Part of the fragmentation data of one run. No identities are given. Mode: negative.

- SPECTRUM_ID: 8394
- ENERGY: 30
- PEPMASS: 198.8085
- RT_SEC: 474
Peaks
(84.0102 | 0.02)
(91.9123 | 0.06)
(96.9413 | 0.02)
(98.9567 | 0.49)
(107.9073 | 0.07)
(114.9516 | 0.27)
(124.9361 | 0.24)
(126.9517 | 0.31)
(135.9021 | 0.08)
(141.9506 | 0.04)
(142.9466 | 1.00)
(154.9466 | 0.45)
(161.8425 | 0.08)
(162.8392 | 0.70)
(163.8395 | 0.20)
(164.8362 | 0.51)
(170.9415 | 0.48)
(198.8084 | 0.23)

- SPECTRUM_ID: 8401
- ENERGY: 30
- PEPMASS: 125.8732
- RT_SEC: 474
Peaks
(41.9985 | 0.01)
(97.0293 | 0.01)
(125.8732 | 1.00)

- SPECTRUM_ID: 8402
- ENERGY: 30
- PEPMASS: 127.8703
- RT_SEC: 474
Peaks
(41.9986 | 0.04)
(82.0296 | 0.02)
(84.0453 | 0.02)
(85.0297 | 0.02)
(127.8704 | 1.00)

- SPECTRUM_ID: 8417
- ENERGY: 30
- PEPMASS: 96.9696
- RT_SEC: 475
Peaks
(78.9591 | 0.92)
(96.9696 | 1.00)

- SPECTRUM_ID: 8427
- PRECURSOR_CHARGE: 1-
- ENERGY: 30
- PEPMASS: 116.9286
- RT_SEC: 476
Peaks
(73.0295 | 0.05)
(99.9257 | 0.02)
(116.9285 | 1.00)

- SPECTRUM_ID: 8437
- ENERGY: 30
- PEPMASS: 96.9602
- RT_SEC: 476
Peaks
(78.9591 | 0.20)
(96.9603 | 1.00)

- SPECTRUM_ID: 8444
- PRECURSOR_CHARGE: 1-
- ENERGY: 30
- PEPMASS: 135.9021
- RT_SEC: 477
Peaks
(40.0392 | 0.03)
(91.9122 | 1.00)
(92.9052 | 0.05)
(92.9204 | 0.14)
(135.9037 | 0.06)

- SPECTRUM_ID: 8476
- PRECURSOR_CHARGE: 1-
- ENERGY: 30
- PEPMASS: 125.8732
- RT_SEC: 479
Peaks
(41.9985 | 0.01)
(81.0344 | 0.01)
(82.0297 | 0.01)
(97.0296 | 0.01)
(125.8733 | 1.00)

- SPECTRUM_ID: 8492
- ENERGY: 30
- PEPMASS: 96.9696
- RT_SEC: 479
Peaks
(78.9591 | 0.92)
(96.9695 | 1.00)

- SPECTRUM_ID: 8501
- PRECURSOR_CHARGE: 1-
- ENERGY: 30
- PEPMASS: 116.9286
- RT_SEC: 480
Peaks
(71.0502 | 0.01)
(73.0295 | 0.06)
(99.0090 | 0.01)
(99.9257 | 0.02)
(116.9286 | 1.00)

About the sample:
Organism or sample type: Lacticaseibacillus casei
Mass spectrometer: Thermo Orbitrap Exploris 120
Study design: Evolved and wild-type Lacticaseibacillus casei were exposed to hydrogen peroxide oxidative stress for 2 hours. Untargeted metabolomics compared the metabolic pathways of the two strains in positive and negative ion modes.
Preparation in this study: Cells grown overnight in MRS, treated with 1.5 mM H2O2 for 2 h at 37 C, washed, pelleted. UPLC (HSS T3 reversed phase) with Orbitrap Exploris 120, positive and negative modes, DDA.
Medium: MRS
Treatment: hydrogen peroxide oxidative stress
Time: 2 hours
Dose: 1.5 mM
Method: negative ion mode, reversed phase
Genotype: wild type
Material: bacterial cells
Dataset: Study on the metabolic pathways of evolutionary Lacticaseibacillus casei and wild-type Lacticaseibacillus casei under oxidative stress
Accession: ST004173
